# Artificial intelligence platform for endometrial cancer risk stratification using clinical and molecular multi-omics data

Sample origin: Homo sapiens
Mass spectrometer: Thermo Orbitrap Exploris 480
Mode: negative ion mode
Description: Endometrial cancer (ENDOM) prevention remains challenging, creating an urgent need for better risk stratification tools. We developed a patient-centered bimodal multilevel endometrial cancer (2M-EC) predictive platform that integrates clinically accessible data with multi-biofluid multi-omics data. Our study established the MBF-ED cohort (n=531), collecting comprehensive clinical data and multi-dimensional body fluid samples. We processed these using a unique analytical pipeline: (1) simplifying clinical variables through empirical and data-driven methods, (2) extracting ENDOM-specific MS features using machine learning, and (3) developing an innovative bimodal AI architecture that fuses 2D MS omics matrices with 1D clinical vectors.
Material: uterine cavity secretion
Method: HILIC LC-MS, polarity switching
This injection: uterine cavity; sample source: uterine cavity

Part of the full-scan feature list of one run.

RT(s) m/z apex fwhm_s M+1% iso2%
202 83.025 4.2e5 21 - -
203 71.014 3.0e6 16 - -
203 908.567 2.0e6 5 65 -
203 912.597 9.3e5 5 52 -
203 114.020 6.3e5 25 - -
203 634.263 4.2e5 6 - -
203 116.929 5.0e6 3 - -
203 578.302 2.7e6 9 29 27
203 494.242 2.7e6 10 24 -
203 85.030 2.6e6 9 - -
203 884.570 2.5e6 5 - -
203 191.020 2.2e6 9 - -
203 112.052 2.0e6 24 - -
203 99.009 1.9e6 13 - -
203 235.082 1.2e6 10 - -
203 112.986 1.1e6 34 - -
203 457.249 8.2e5 3 - -
203 184.098 7.9e5 6 - -
203 217.065 6.3e5 5 - -
203 618.289 6.2e5 7 - -
203 296.046 5.0e5 14 - -
203 319.027 4.8e5 26 - -
203 187.088 4.5e5 9 - -
203 657.498 4.5e5 3 - -
203 498.291 3.6e5 5 - -
204 87.009 5.1e6 21 - -
204 288.620 1.5e6 4 - -
204 211.026 6.2e5 6 - -
204 582.336 4.8e5 8 - -
204 950.576 4.4e5 4 - -
204 321.220 4.4e5 10 - -
204 215.094 4.3e5 5 - -
204 614.276 3.6e5 6 - -
205 294.050 1.7e6 15 - -
205 227.067 1.5e6 37 - -
205 301.159 1.0e6 6 - -
205 372.196 8.8e5 6 - -
205 388.188 7.1e5 5 - -
205 580.320 6.4e5 6 - -
205 242.044 5.1e5 8 - -
205 952.591 4.4e5 3 - -
205 235.070 4.0e5 5 - -
205 112.988 1.6e6 26 - -
205 141.980 1.0e6 6 - -
205 926.575 9.7e5 5 80 -
205 200.129 9.4e5 7 - -
205 663.348 6.5e5 4 - -
205 173.046 5.5e5 6 - -
205 321.136 5.3e5 13 - -
205 95.935 5.0e5 5 - -
205 193.062 4.6e5 4 - -
205 98.396 4.1e5 3 - -
205 150.056 4.0e5 5 - -
205 289.036 3.9e5 8 - -
205 125.036 3.8e5 17 - -
206 341.245 1.7e6 10 - -
206 177.042 1.3e6 7 - -
206 514.307 1.0e6 3 - -
206 227.202 7.3e5 34 - -
206 713.560 6.3e5 7 51 -
206 257.043 4.6e5 15 - -
206 511.350 4.0e5 5 - -
207 208.061 3.7e6 7 16 -
207 881.518 1.9e6 5 52 -
207 924.561 1.2e6 5 42 -
207 463.237 1.1e6 5 - -
207 928.590 8.2e5 7 - -
207 147.030 7.3e5 10 - -
207 763.551 4.8e5 3 - -
207 289.140 4.4e5 7 - -
207 235.051 4.2e5 10 - -
207 544.317 4.0e5 11 - -
207 687.544 3.6e6 5 36 -
207 735.521 3.1e6 5 38 -
207 180.034 2.7e6 7 - -
207 227.023 2.5e6 8 - -
207 512.269 2.0e6 5 31 -
207 283.051 1.4e6 30 - -
207 488.315 1.4e6 3 - -
207 128.018 1.4e6 6 - -
207 737.535 1.3e6 5 - -
207 193.002 1.2e6 17 - -
207 556.373 1.1e6 5 - -
207 900.560 7.8e5 5 62 -
207 739.535 7.6e5 3 - -
207 178.035 7.1e5 5 - -
207 310.116 7.1e5 6 - -
207 457.303 6.5e5 5 - -
207 245.093 5.7e5 13 - -
207 258.073 5.2e5 12 - -
207 546.393 5.2e5 6 - -
207 374.176 4.6e5 11 - -
207 902.573 4.6e5 5 - -
207 352.224 4.1e5 5 - -
207 202.018 4.0e5 5 - -
208 182.013 4.9e6 7 8 -
208 208.065 4.2e6 7 - -
208 554.304 4.2e6 7 28 -
208 326.111 1.9e6 24 - -
208 255.631 1.6e6 5 30 -
